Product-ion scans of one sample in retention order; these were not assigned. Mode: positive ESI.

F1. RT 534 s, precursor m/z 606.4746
mzs = { 184.0722, 603.5085, 311.3164, 104.1077, 310.1521, 124.9987, 295.1907, 591.3826, 105.9986, 463.7845, 565.1182, 339.9216, 455.0472, 98.9845 };
intensities = { 100, 20, 14, 13, 12, 12, 12, 12, 11, 11, 11, 10, 10, 10 };

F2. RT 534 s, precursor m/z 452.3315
mzs = { 149.0242, 413.2054, 430.2330, 234.8843, 331.7079, 139.0312, 123.1196, 450.3336, 322.2361, 123.0049, 382.2947, 268.7920, 352.9330, 352.3241 };
intensities = { 100, 100, 98, 93, 93, 91, 86, 86, 84, 81, 81, 77, 77, 75 };

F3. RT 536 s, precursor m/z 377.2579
mzs = { 312.9613, 295.0060, 207.2092, 342.3172, 119.0826, 358.7800, 231.7451, 374.2926, 334.2751, 357.2630, 189.1659, 375.1317, 165.0878, 375.2401 };
intensities = { 100, 84, 78, 78, 75, 71, 67, 66, 63, 63, 62, 61, 59, 59 };

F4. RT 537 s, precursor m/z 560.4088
mzs = { 296.1399, 235.1226, 209.1087, 195.0918, 241.0933, 196.0984, 215.1190, 297.1420, 251.1017, 166.0993, 338.1490, 160.9780, 197.1028, 158.9728 };
intensities = { 100, 80, 53, 51, 47, 46, 40, 37, 27, 26, 26, 25, 24, 23 };

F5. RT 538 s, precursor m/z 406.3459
mzs = { 360.3280, 361.3278, 201.1701, 266.2820, 257.7433, 233.0769, 200.0275, 176.0276, 188.2233, 403.2493, 386.1948, 403.3292, 166.0864, 159.1205 };
intensities = { 100, 50, 48, 42, 36, 35, 35, 33, 33, 32, 30, 30, 28, 28 };

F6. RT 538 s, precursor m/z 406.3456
mzs = { 360.3264, 404.1486, 361.3287, 321.2030, 367.2140, 264.2064, 266.2806, 270.9787, 275.0779, 360.1623, 150.0753, 314.2053, 386.1947, 189.0047 };
intensities = { 100, 46, 40, 39, 30, 29, 27, 27, 25, 25, 25, 25, 25, 25 };

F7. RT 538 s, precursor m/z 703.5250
mzs = { 365.3019, 371.2265, 184.0722, 366.3033, 389.2369, 185.0758, 370.7839, 339.2895, 346.7748, 377.2560, 258.0085, 535.4352, 411.0368, 363.2256 };
intensities = { 100, 52, 23, 14, 13, 11, 10, 9, 8, 7, 7, 6, 6, 6 };

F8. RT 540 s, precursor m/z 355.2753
mzs = { 353.3022, 353.2636, 173.8120, 201.9141, 209.1124, 337.0813, 343.2383, 297.7942, 187.0594, 278.9120, 101.0378, 133.1000, 213.0404, 246.1577 };
intensities = { 100, 12, 4, 4, 4, 3, 3, 3, 3, 3, 3, 3, 3, 3 };

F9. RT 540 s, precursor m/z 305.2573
mzs = { 303.1447, 289.2461, 236.1789, 303.1106, 149.0251, 223.1703, 160.9728, 175.1602, 129.0684, 191.1055, 236.2768, 287.2330, 128.8673, 202.9444 };
intensities = { 100, 73, 69, 68, 67, 64, 63, 63, 59, 59, 58, 58, 52, 52 };

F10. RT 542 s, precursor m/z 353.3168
mzs = { 351.2944, 351.3315, 187.0595, 228.7868, 348.0391, 306.9755, 351.1414, 280.6924, 320.2892, 350.2473, 298.2613, 348.7409, 239.0832, 268.2053 };
intensities = { 100, 70, 59, 58, 58, 55, 55, 54, 52, 52, 48, 48, 46, 46 };

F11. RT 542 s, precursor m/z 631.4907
mzs = { 327.2255, 628.4346, 328.2290, 629.4286, 349.2064, 569.3530, 329.2292, 351.2220, 629.5374, 332.7160, 567.9310, 156.8399, 259.1280, 352.1375 };
intensities = { 100, 30, 29, 15, 13, 13, 8, 7, 6, 6, 6, 5, 5, 5 };

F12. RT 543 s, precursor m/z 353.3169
mzs = { 351.2816, 239.2430, 330.6831, 175.0363, 103.8608, 294.8625, 351.1262, 351.3177, 105.0687, 311.3128, 117.0721, 211.0269, 221.2189, 253.0787 };
intensities = { 100, 41, 28, 28, 27, 26, 26, 25, 25, 25, 24, 24, 24, 22 };

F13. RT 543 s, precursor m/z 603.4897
mzs = { 321.2074, 339.2183, 357.2286, 340.2206, 600.3912, 308.3362, 461.2727, 323.8451, 359.2587, 601.3041, 250.2540, 322.2062, 247.0979, 542.3636 };
intensities = { 100, 64, 22, 14, 10, 10, 10, 10, 10, 10, 9, 9, 9, 9 };

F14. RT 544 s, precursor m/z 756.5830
mzs = { 391.3171, 146.9805, 392.3203, 184.0716, 752.5206, 551.5059, 753.5157, 697.4789, 754.5273, 478.3332, 573.4847, 441.2371, 124.9988, 327.2233 };
intensities = { 100, 29, 21, 11, 11, 7, 6, 6, 5, 5, 5, 4, 3, 3 };

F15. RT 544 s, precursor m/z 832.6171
mzs = { 146.9813, 649.5145, 627.5300, 650.5207, 184.0742, 829.5552, 341.3121, 646.4903, 651.5263, 773.5124, 830.5531, 774.5055, 828.5408, 462.3334 };
intensities = { 100, 87, 76, 67, 61, 51, 31, 29, 28, 27, 25, 24, 23, 22 };

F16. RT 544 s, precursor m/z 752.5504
mzs = { 146.9806, 391.3163, 569.4507, 548.4741, 395.2745, 573.4883, 184.0741, 283.2715, 748.5710, 237.2319, 547.4604, 392.3244, 441.2302, 133.0908 };
intensities = { 100, 95, 56, 49, 49, 48, 43, 39, 38, 36, 35, 33, 31, 27 };

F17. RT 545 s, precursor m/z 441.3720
mzs = { 339.2123, 310.3240, 340.3144, 143.0025, 297.1938, 137.1190, 439.2537, 121.0972, 282.2780, 315.1616, 419.1758, 380.2593, 330.2458, 379.1660 };
intensities = { 100, 89, 87, 85, 84, 80, 80, 77, 75, 75, 75, 71, 68, 65 };

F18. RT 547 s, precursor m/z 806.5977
mzs = { 184.0740, 125.0011, 804.5468, 447.3634, 802.5329, 619.4683, 337.3119, 802.7005, 166.0635, 300.1958, 588.3184, 146.9889, 185.0724, 526.3594 };
intensities = { 100, 16, 13, 12, 9, 8, 8, 8, 7, 7, 7, 7, 7, 7 };

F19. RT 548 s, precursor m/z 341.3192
mzs = { 339.2205, 267.2663, 339.2873, 238.1494, 208.1358, 302.1536, 323.1768, 178.1750, 125.1280, 167.9765, 227.0632, 298.2613, 280.1266, 321.7335 };
intensities = { 100, 74, 64, 56, 46, 45, 45, 42, 41, 41, 40, 40, 38, 38 };

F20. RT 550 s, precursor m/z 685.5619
mzs = { 327.2258, 683.4362, 328.2283, 403.2579, 381.2976, 329.2310, 214.1194, 260.1927, 406.8009, 327.2730, 331.2086, 182.0490, 328.9928, 316.6754 };
intensities = { 100, 22, 15, 12, 12, 8, 7, 7, 7, 7, 6, 6, 6, 5 };

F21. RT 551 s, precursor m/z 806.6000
mzs = { 184.0741, 146.9865, 803.5530, 314.2830, 377.2357, 601.5120, 698.6165, 378.2273, 445.3223, 419.3472, 429.9365, 449.2480, 175.1472, 381.3389 };
intensities = { 100, 11, 9, 9, 8, 8, 8, 7, 7, 7, 7, 7, 7, 7 };

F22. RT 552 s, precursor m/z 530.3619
mzs = { 298.2509, 527.3022, 299.2605, 478.3272, 134.0886, 275.1605, 132.0815, 170.0594, 226.9460, 223.0517, 322.3365, 502.8297, 156.0835, 213.0986 };
intensities = { 100, 94, 90, 86, 82, 80, 71, 69, 69, 68, 68, 68, 67, 67 };

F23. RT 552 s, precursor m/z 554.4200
mzs = { 324.2688, 551.3547, 437.3512, 465.3510, 438.3546, 439.3451, 336.2347, 283.2663, 195.1226, 552.3093, 325.2773, 172.0865, 386.7228, 397.2592 };
intensities = { 100, 100, 78, 73, 48, 38, 36, 35, 34, 32, 29, 29, 28, 27 };

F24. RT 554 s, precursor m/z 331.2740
mzs = { 161.1345, 217.1927, 282.1210, 329.0763, 171.1445, 221.1877, 151.1496, 123.1131, 259.0833, 329.1522, 250.2481, 329.2200, 219.1734, 292.1566 };
intensities = { 100, 95, 89, 85, 83, 82, 80, 78, 78, 78, 75, 74, 72, 72 };

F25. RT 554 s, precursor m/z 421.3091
mzs = { 353.2412, 419.2657, 150.0558, 354.2464, 351.9586, 321.1660, 415.6804, 209.0406, 354.7859, 418.3577, 149.0219, 179.0467, 384.1878, 387.1219 };
intensities = { 100, 91, 45, 40, 39, 38, 38, 37, 34, 34, 32, 32, 32, 32 };

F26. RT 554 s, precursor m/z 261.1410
mzs = { 114.1333, 199.2404, 195.1310, 252.0263, 173.0131, 208.1384, 259.0767, 229.1452, 207.1351 };
intensities = { 100, 100, 82, 80, 66, 66, 65, 62, 52 };

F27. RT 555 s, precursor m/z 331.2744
mzs = { 136.1192, 313.2739, 329.0806, 269.3144, 266.2996, 273.8750, 329.2214, 159.1105, 235.1682, 285.8794, 316.2717, 200.0584, 250.2511, 187.0542 };
intensities = { 100, 94, 89, 80, 63, 60, 58, 53, 52, 52, 51, 49, 49, 48 };

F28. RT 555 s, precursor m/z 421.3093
mzs = { 419.2695, 353.2415, 354.2410, 150.0315, 155.0112, 364.8542, 206.0056, 378.4306, 383.2993, 419.3990, 209.0333, 339.1851, 184.0704, 362.2557 };
intensities = { 100, 30, 21, 18, 18, 18, 16, 15, 15, 15, 15, 15, 14, 14 };

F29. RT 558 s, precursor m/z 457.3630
mzs = { 298.2541, 455.2784, 299.2538, 240.2674, 354.3479, 116.0156, 264.2644, 308.3343, 300.2636, 140.1042, 116.0540, 172.0781, 281.2282, 309.3296 };
intensities = { 100, 75, 37, 26, 26, 23, 22, 21, 21, 20, 20, 19, 18, 16 };

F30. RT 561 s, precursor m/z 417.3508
mzs = { 108.0363, 221.7642, 415.3658, 183.0678, 219.1382, 155.0117, 289.2431, 293.1677, 177.1143, 343.2351, 215.0811, 312.2514, 377.1990, 414.3068 };
intensities = { 100, 96, 86, 84, 77, 76, 76, 75, 72, 72, 71, 71, 71, 68 };

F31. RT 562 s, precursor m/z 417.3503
mzs = { 353.2439, 402.2594, 264.2713, 351.8282, 284.0761, 397.3625, 196.1217, 371.2167, 396.2964, 126.0666, 411.3842, 95.0830, 123.9601, 381.3040 };
intensities = { 100, 77, 72, 72, 71, 69, 67, 66, 64, 61, 61, 57, 57, 56 };

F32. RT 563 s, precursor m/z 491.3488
mzs = { 120.0785, 298.2561, 342.3129, 299.2560, 301.2619, 167.0854, 353.2664, 474.1466, 113.0773, 348.9384, 208.0295, 442.3174, 448.7043, 279.1783 };
intensities = { 100, 58, 49, 34, 33, 29, 28, 27, 27, 27, 26, 24, 23, 22 };

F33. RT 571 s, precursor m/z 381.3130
mzs = { 379.2580, 379.3188, 379.2052, 378.3330, 175.1209, 379.1699, 335.1449, 364.1933, 250.7709, 339.2292, 299.7581, 361.1964, 167.9841, 338.3372 };
intensities = { 100, 46, 31, 28, 18, 17, 17, 17, 15, 15, 15, 14, 14, 14 };

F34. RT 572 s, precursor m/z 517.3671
mzs = { 120.0817, 515.2786, 266.2795, 414.3341, 514.8297, 247.2391, 458.0276, 310.0614, 132.0807, 368.3351, 158.9926, 164.1411, 349.2245, 371.2510 };
intensities = { 100, 77, 61, 44, 44, 41, 41, 38, 37, 37, 37, 36, 36, 36 };

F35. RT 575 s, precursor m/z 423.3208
mzs = { 199.0523, 201.0685, 298.2568, 200.0582, 202.0751, 299.2579, 125.0679, 213.0668, 156.0449, 110.0640, 302.2676, 131.1587, 360.2330, 294.3100 };
intensities = { 100, 26, 21, 20, 20, 17, 14, 13, 12, 11, 9, 9, 9, 8 };

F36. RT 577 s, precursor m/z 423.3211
mzs = { 199.0524, 156.0454, 201.0953, 298.2535, 281.2295, 395.3107, 403.2653, 202.0839, 346.3416, 386.3630, 299.2553, 125.0720, 151.1007, 288.9197 };
intensities = { 100, 44, 37, 35, 33, 29, 27, 26, 24, 24, 23, 22, 22, 22 };

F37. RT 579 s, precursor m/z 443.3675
mzs = { 441.2997, 441.3528, 335.3672, 133.0910, 281.1730, 400.3265, 399.2399, 441.2160, 205.1215, 441.7560, 226.9492, 287.1424, 400.2708, 427.3715 };
intensities = { 100, 72, 68, 67, 67, 67, 66, 65, 64, 64, 62, 62, 62, 62 };

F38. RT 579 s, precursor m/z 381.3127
mzs = { 341.2366, 365.3222, 253.0888, 221.1276, 379.3226, 340.2656, 243.9423, 248.1504, 353.2365, 379.1993, 351.1345, 185.0408, 337.2425, 341.2660 };
intensities = { 100, 79, 72, 65, 61, 60, 58, 58, 58, 55, 53, 52, 51, 51 };

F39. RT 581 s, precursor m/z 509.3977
mzs = { 507.3216, 350.2876, 443.3479, 210.1264, 474.5015, 217.0666, 363.0816, 167.0853, 304.2976, 172.0777, 275.2727, 123.1440, 327.2061, 507.8109 };
intensities = { 100, 40, 31, 23, 20, 20, 19, 19, 19, 18, 18, 18, 18, 18 };

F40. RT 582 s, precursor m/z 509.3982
mzs = { 350.2845, 507.3272, 351.2886, 172.0804, 292.2978, 136.1122, 316.3061, 463.3735, 506.3235, 290.2892, 132.0989, 492.3427, 116.0520, 134.0911 };
intensities = { 100, 78, 33, 30, 27, 21, 20, 20, 19, 18, 18, 18, 17, 17 };

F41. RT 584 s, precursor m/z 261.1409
mzs = { 259.0874, 217.2338, 217.1458, 199.0551, 199.1449, 98.9747, 159.0177, 203.0183, 199.7630, 259.1108, 228.1491, 245.0853, 120.0813, 259.1474 };
intensities = { 100, 60, 58, 48, 44, 39, 39, 37, 35, 35, 33, 28, 28, 26 };

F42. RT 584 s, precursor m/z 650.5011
mzs = { 184.0729, 185.0799, 234.0347, 458.3256, 183.9436, 186.0786, 163.1460, 201.0304, 574.4120, 340.2962, 370.2396, 648.5151, 166.0634, 553.9796 };
intensities = { 100, 9, 8, 8, 8, 8, 8, 8, 8, 8, 8, 8, 7, 7 };

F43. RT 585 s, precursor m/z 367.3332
mzs = { 365.3047, 365.1341, 351.3397, 350.3410, 128.0693, 161.1347, 184.8812, 327.6520, 301.0825, 184.0693, 249.2329, 177.1647, 250.7585, 351.3695 };
intensities = { 100, 48, 35, 34, 22, 22, 22, 22, 21, 20, 20, 19, 19, 19 };

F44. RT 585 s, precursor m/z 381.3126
mzs = { 379.2088, 131.0015, 170.9990, 224.0871, 198.0321, 338.9803, 363.2982, 354.0896, 235.1044, 340.2929, 98.9847, 201.0306, 341.2367, 199.0665 };
intensities = { 100, 66, 44, 41, 40, 40, 38, 37, 37, 36, 34, 34, 34, 33 };

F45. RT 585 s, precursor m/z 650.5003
mzs = { 184.0735, 648.5073, 185.0761, 246.2393, 285.3048, 589.4387, 124.9998, 482.8592, 226.9492, 648.7831, 647.3859, 167.0881, 479.9128, 322.3511 };
intensities = { 100, 14, 11, 7, 7, 7, 7, 7, 7, 6, 6, 6, 6, 6 };

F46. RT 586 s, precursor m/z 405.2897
mzs = { 167.1164, 163.1004, 105.8801, 149.0245, 244.2329, 124.1197, 403.1778, 331.2124, 309.2670, 370.0066, 264.1291, 367.3364, 112.0200, 403.2520 };
intensities = { 100, 94, 93, 89, 86, 85, 79, 78, 76, 76, 73, 73, 72, 72 };

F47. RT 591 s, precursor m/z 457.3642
mzs = { 298.2533, 455.2769, 264.2648, 172.0802, 455.2295, 149.1409, 252.2649, 303.2539, 173.0812, 433.4250, 165.9762, 319.0019, 215.1248, 141.1222 };
intensities = { 100, 84, 47, 40, 32, 26, 26, 26, 24, 24, 23, 23, 22, 22 };

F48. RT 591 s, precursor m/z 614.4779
mzs = { 329.2409, 555.3776, 612.4338, 330.2445, 556.3788, 104.1067, 146.9822, 553.3569, 264.2662, 557.3848, 554.3611, 331.2490, 599.5470, 558.3853 };
intensities = { 100, 68, 25, 22, 13, 9, 9, 7, 7, 7, 6, 5, 5, 5 };

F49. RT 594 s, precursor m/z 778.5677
mzs = { 184.0721, 407.3098, 329.2379, 577.5114, 393.3325, 146.9833, 776.4334, 776.5389, 776.5956, 415.2219, 599.5026, 774.5958, 601.4675, 399.8127 };
intensities = { 100, 40, 28, 19, 19, 15, 14, 13, 13, 12, 12, 11, 11, 11 };

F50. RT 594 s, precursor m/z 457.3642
mzs = { 455.2740, 455.3066, 393.3288, 240.2691, 172.0790, 326.2557, 184.8836, 131.0788, 264.2687, 441.3550, 140.1041, 387.9912, 174.1270, 132.1035 };
intensities = { 100, 78, 72, 53, 53, 36, 36, 34, 34, 33, 33, 33, 32, 31 };

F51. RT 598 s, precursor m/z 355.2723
mzs = { 294.2864, 353.2616, 293.2811, 353.1239, 311.2877, 187.8686, 205.2039, 200.1653, 338.1599, 120.0900, 333.3370, 215.8519, 236.2096, 167.1393 };
intensities = { 100, 94, 92, 92, 72, 68, 67, 62, 60, 59, 59, 57, 55, 53 };

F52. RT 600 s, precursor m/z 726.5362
mzs = { 184.0723, 185.0737, 722.5004, 697.5138, 722.4674, 146.9887, 355.2565, 724.5435, 698.5421, 698.4737, 724.6356, 397.3034, 542.4366, 367.3188 };
intensities = { 100, 22, 17, 15, 13, 13, 12, 12, 11, 11, 11, 10, 10, 10 };

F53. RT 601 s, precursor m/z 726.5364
mzs = { 184.0721, 139.8819, 723.4893, 280.1297, 723.5153, 185.0762, 253.8710, 722.6028, 263.1340, 576.7988, 724.5522, 185.0976, 186.0733, 697.5355 };
intensities = { 100, 14, 13, 13, 12, 12, 12, 12, 11, 11, 11, 10, 10, 10 };

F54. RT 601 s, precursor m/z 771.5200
mzs = { 184.0723, 768.5956, 158.9618, 769.5784, 768.5267, 756.5583, 441.2911, 146.9792, 193.1656, 125.9549, 769.4547, 171.1212, 498.9105, 423.3206 };
intensities = { 100, 39, 28, 23, 21, 17, 16, 16, 16, 15, 14, 14, 14, 14 };

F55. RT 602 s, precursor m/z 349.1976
mzs = { 305.1694, 347.2615, 304.2646, 208.2561, 306.2512, 326.0547, 233.9799, 162.0982, 293.2833, 147.1143, 109.1038, 325.3833, 284.2973, 236.0080 };
intensities = { 100, 84, 81, 78, 78, 76, 75, 72, 72, 70, 69, 69, 66, 64 };

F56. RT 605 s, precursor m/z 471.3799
mzs = { 312.2730, 313.2785, 469.2924, 116.0155, 254.2809, 165.0905, 210.0399, 172.0743, 140.1132, 253.2721, 273.7827, 252.2649, 265.0931, 295.2489 };
intensities = { 100, 38, 28, 26, 25, 25, 24, 22, 21, 19, 18, 18, 18, 18 };

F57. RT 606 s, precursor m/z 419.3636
mzs = { 213.9591, 308.9552, 185.8940, 380.7716, 184.9865, 355.2581, 379.2513, 349.2911, 240.0009, 306.0248, 402.3587, 218.9583, 381.2648, 220.0725 };
intensities = { 100, 91, 88, 81, 78, 78, 78, 77, 76, 68, 68, 66, 66, 65 };

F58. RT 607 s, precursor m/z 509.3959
mzs = { 507.3296, 507.8009, 507.1978, 493.3592, 172.0802, 371.1590, 350.2960, 317.7169, 226.9550, 120.0421, 254.2403, 136.9561, 233.1013, 419.3391 };
intensities = { 100, 62, 41, 35, 31, 31, 29, 29, 28, 28, 28, 27, 27, 27 };

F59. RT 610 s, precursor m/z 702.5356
mzs = { 184.0728, 698.5233, 226.9519, 185.0752, 430.9089, 698.4717, 146.9832, 700.4706, 393.2914, 125.0010, 514.4457, 394.3064, 333.1554, 122.8461 };
intensities = { 100, 21, 19, 19, 18, 16, 14, 14, 13, 12, 12, 9, 9, 8 };

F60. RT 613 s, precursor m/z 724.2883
mzs = { 683.2311, 685.2299, 684.2342, 667.1997, 184.0722, 686.2294, 540.4715, 627.1779, 146.9792, 720.5815, 697.5281, 687.2279, 417.1053, 629.1628 };
intensities = { 100, 57, 43, 19, 18, 11, 8, 8, 4, 4, 4, 4, 3, 3 };

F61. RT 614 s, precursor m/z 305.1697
mzs = { 303.1018, 167.9247, 161.0033, 201.1009, 158.9775, 160.9679, 288.8134, 198.9909, 113.0625, 132.9831, 205.1784 };
intensities = { 100, 59, 54, 53, 50, 44, 44, 43, 42, 40, 37 };

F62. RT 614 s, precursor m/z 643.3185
mzs = { 640.4070, 641.4129, 639.4044, 187.1494, 257.1049, 641.3448, 248.2160, 582.6954, 573.3350, 265.9523, 327.1333, 215.1248, 236.7696, 293.1879 };
intensities = { 100, 61, 43, 37, 34, 34, 32, 32, 31, 30, 30, 29, 29, 29 };

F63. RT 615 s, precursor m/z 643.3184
mzs = { 640.4070, 641.4208, 639.4124, 476.2281, 132.1036, 199.2068, 641.4919, 421.1703, 632.2642, 353.2367, 369.3943, 497.0249, 400.3264, 334.3078 };
intensities = { 100, 79, 51, 38, 35, 35, 34, 33, 33, 33, 33, 32, 30, 29 };

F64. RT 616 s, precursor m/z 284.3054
mzs = { 282.1978, 184.1145, 158.9675, 275.1538, 259.0865, 217.1047, 227.0509, 215.8724, 268.2608, 102.0804, 155.0438 };
intensities = { 100, 82, 79, 72, 71, 68, 65, 61, 53, 51, 50 };

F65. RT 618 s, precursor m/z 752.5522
mzs = { 184.0738, 413.2651, 573.4804, 723.5405, 748.4885, 393.2989, 414.2674, 750.5028, 574.4888, 683.4246, 361.2760, 572.9449, 551.5079, 442.2547 };
intensities = { 100, 38, 29, 25, 21, 20, 20, 19, 17, 17, 16, 14, 14, 13 };

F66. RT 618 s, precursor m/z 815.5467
mzs = { 184.0732, 813.6839, 226.9543, 532.5120, 158.9641, 186.0788, 481.2473, 446.3602, 601.9466, 413.2772, 418.8954, 433.3135, 124.9978, 281.0063 };
intensities = { 100, 37, 26, 18, 18, 16, 16, 16, 16, 15, 15, 15, 15, 15 };

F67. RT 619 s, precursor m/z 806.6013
mzs = { 184.0732, 804.5494, 146.9785, 362.9430, 698.5276, 802.5186, 625.5691, 723.5442, 783.5579, 515.4553, 423.2309, 125.0044, 296.9371, 540.4822 };
intensities = { 100, 26, 23, 17, 14, 14, 14, 14, 12, 12, 12, 11, 11, 11 };

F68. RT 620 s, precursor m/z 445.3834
mzs = { 443.2537, 381.2883, 243.0061, 243.9530, 219.1380, 218.9202, 408.7773, 443.2932, 402.2392, 227.1169, 381.3252, 230.1099, 248.0719, 295.1841 };
intensities = { 100, 69, 48, 47, 46, 46, 46, 46, 45, 44, 43, 41, 41, 41 };

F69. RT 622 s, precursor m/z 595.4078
mzs = { 593.4779, 184.0751, 592.4735, 165.0889, 305.0026, 524.3391, 360.2629, 185.0813, 509.2726, 319.2151, 509.3102, 551.3235, 324.8488, 296.3258 };
intensities = { 100, 61, 59, 52, 44, 39, 38, 38, 34, 33, 33, 33, 32, 31 };

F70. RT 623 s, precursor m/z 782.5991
mzs = { 184.0721, 146.9811, 577.5225, 779.5300, 598.5486, 778.5358, 780.5355, 95.0907, 600.5135, 185.0785, 723.4979, 259.9903, 599.5001, 96.1197 };
intensities = { 100, 27, 22, 10, 10, 8, 8, 8, 8, 8, 7, 7, 7, 7 };

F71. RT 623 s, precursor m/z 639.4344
mzs = { 636.2935, 569.3131, 529.3453, 107.0150, 637.3396, 575.3802, 553.2896, 103.0394, 568.3154, 630.4091, 275.0383, 200.1005, 459.3183, 297.0909 };
intensities = { 100, 92, 74, 60, 60, 56, 55, 54, 53, 53, 51, 50, 49, 47 };

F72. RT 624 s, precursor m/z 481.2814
mzs = { 326.2894, 172.0797, 468.3434, 292.2971, 268.2981, 264.2612, 218.0819, 462.4746, 132.1012, 96.0827, 458.2232, 216.0653, 215.1509, 190.0893 };
intensities = { 100, 31, 19, 18, 15, 14, 12, 12, 12, 12, 11, 11, 11, 10 };

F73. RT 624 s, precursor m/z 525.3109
mzs = { 523.3616, 329.2885, 298.1721, 523.5884, 328.3073, 461.3885, 107.0809, 506.3107, 265.9652, 338.1818, 319.0515, 455.2852, 468.4450, 410.1821 };
intensities = { 100, 99, 69, 69, 63, 63, 62, 62, 60, 60, 57, 56, 55, 54 };

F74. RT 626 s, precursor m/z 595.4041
mzs = { 226.9460, 593.4724, 264.2647, 262.0508, 326.2836, 98.9233, 287.1456, 397.1839, 461.3578, 296.3304, 358.3322, 483.3660, 525.2837, 593.3688 };
intensities = { 100, 91, 82, 80, 66, 61, 61, 60, 58, 57, 57, 57, 56, 56 };

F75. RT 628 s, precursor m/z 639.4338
mzs = { 637.4551, 569.3083, 581.4111, 569.3425, 186.0812, 158.9799, 552.3789, 591.3035, 275.0382, 520.4009, 635.2986, 636.3370, 226.9481, 626.4689 };
intensities = { 100, 74, 67, 66, 65, 62, 60, 58, 57, 57, 56, 56, 55, 55 };

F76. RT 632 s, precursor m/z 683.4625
mzs = { 217.1028, 184.0721, 226.9498, 158.9825, 173.1780, 618.6017, 297.1768, 392.3889, 319.1443, 320.8665, 198.9933, 265.9612, 308.8329, 611.2952 };
intensities = { 100, 92, 83, 74, 69, 66, 64, 61, 59, 59, 56, 54, 52, 52 };

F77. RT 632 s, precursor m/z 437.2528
mzs = { 435.2149, 321.8723, 434.3046, 288.1477, 298.9663, 368.2479, 399.2243, 251.0481, 396.2248, 434.1376, 151.0005, 269.1544, 434.1998, 233.9007 };
intensities = { 100, 83, 78, 66, 65, 64, 61, 56, 56, 55, 53, 52, 52, 51 };

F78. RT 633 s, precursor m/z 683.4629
mzs = { 656.4122, 614.3505, 277.1508, 311.3063, 657.4423, 217.1019, 613.3333, 648.9206, 560.5183, 193.1960, 227.9602, 665.4241, 681.4959, 218.1085 };
intensities = { 100, 94, 92, 89, 89, 88, 86, 84, 81, 80, 78, 78, 78, 77 };

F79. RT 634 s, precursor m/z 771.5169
mzs = { 184.0723, 158.9625, 226.9455, 768.5789, 498.9081, 767.5585, 769.5931, 514.6672, 461.5640, 109.1018, 125.1346, 265.2585, 567.9031, 579.5206 };
intensities = { 100, 33, 33, 28, 24, 22, 21, 20, 19, 19, 18, 18, 18, 18 };

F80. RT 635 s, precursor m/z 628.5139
mzs = { 560.5007, 561.5036, 562.5041, 625.4385, 561.2420, 625.4846, 626.5266, 287.2566, 337.6659, 560.2244, 222.9267, 158.9648, 199.1335, 349.1794 };
intensities = { 100, 31, 20, 8, 7, 7, 7, 7, 7, 6, 6, 5, 5, 5 };

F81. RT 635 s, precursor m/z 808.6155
mzs = { 184.0728, 146.9806, 200.9484, 271.0777, 806.5753, 186.0730, 621.4843, 274.8699, 776.5939, 743.4683, 174.0902, 741.4626, 751.3984, 185.0809 };
intensities = { 100, 19, 17, 16, 16, 14, 14, 13, 11, 10, 10, 9, 9, 9 };

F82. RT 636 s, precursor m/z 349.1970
mzs = { 262.2515, 108.0796, 270.1833, 139.1415, 333.2207, 258.2545, 264.7725, 307.2405, 175.1470, 184.0725, 303.3022, 125.0032, 213.9183, 256.2633 };
intensities = { 100, 41, 40, 39, 39, 39, 38, 37, 36, 34, 34, 33, 33, 33 };

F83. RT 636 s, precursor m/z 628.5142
mzs = { 560.4984, 561.4987, 562.5010, 296.0356, 357.0602, 626.3898, 571.3023, 476.0062, 561.4071, 393.1969, 559.2690, 407.3744, 456.1132, 279.1845 };
intensities = { 100, 45, 17, 9, 7, 7, 7, 7, 7, 6, 6, 6, 6, 6 };

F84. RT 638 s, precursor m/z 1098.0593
mzs = { 560.5015, 561.5029, 562.5098, 750.4862, 713.2105, 641.4922, 373.7123, 494.4956, 647.5025, 404.9118, 670.3138, 465.3674, 563.4979, 492.8866 };
intensities = { 100, 29, 12, 8, 6, 6, 6, 6, 5, 5, 5, 5, 5, 5 };

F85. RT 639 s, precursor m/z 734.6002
mzs = { 184.0725, 185.0750, 731.4912, 731.5376, 730.5397, 160.9881, 560.5013, 147.9891, 732.5393, 541.2792, 201.0748, 731.4023, 187.1494, 692.5350 };
intensities = { 100, 21, 7, 7, 7, 7, 7, 6, 6, 6, 5, 5, 5, 5 };

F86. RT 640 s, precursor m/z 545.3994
mzs = { 352.3021, 442.3665, 353.3051, 443.3778, 335.2764, 120.0790, 354.3087, 396.3561, 476.2807, 157.1219, 482.0204, 121.0908, 129.0551, 531.3697 };
intensities = { 100, 51, 35, 35, 33, 32, 31, 28, 26, 26, 25, 24, 24, 24 };

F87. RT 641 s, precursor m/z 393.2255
mzs = { 149.0221, 272.7702, 297.3419, 362.1881, 309.1166, 306.9344, 209.1071, 391.1891, 361.2421, 189.0022, 390.2996, 308.1485, 321.2056, 267.9322 };
intensities = { 100, 43, 40, 39, 35, 34, 31, 31, 30, 29, 29, 27, 27, 27 };

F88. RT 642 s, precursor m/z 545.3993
mzs = { 352.3011, 120.0811, 240.0509, 353.3056, 304.2672, 206.0650, 363.1394, 441.3126, 535.4827, 294.3105, 250.0568, 512.3421, 135.0054, 503.3620 };
intensities = { 100, 81, 76, 66, 54, 51, 50, 48, 45, 44, 44, 44, 43, 42 };

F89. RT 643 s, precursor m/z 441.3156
mzs = { 438.2357, 401.2400, 315.1585, 275.1165, 141.1673, 439.0391, 388.7524, 133.1025, 407.2144, 203.1375, 311.2152, 385.2379, 323.0444, 313.1028 };
intensities = { 100, 83, 74, 53, 49, 48, 43, 42, 42, 41, 41, 40, 38, 37 };

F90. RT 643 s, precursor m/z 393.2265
mzs = { 184.0706, 390.3230, 232.9617, 332.1761, 345.1840, 285.0662, 347.3460, 324.1252, 341.2550, 349.3028, 331.1801, 349.1764, 391.1860, 327.1552 };
intensities = { 100, 100, 98, 94, 87, 85, 85, 83, 83, 81, 78, 74, 69, 67 };

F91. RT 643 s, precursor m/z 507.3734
mzs = { 441.2929, 318.3097, 352.3035, 505.3474, 408.3849, 228.8263, 438.2415, 108.0860, 504.3123, 278.0029, 135.0837, 174.0931, 505.3120, 462.3811 };
intensities = { 100, 38, 32, 31, 29, 28, 25, 24, 24, 23, 22, 22, 22, 22 };

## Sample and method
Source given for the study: Homo sapiens
MS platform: maXis
Preparation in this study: Samples extracted with ethyl acetate or methanol; analysed by LC-MS/MS on a maXis qTOF instrument.
Clinical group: cystic fibrosis
Extract: methanol
Title: Lung cysticFibrosis tandemMS
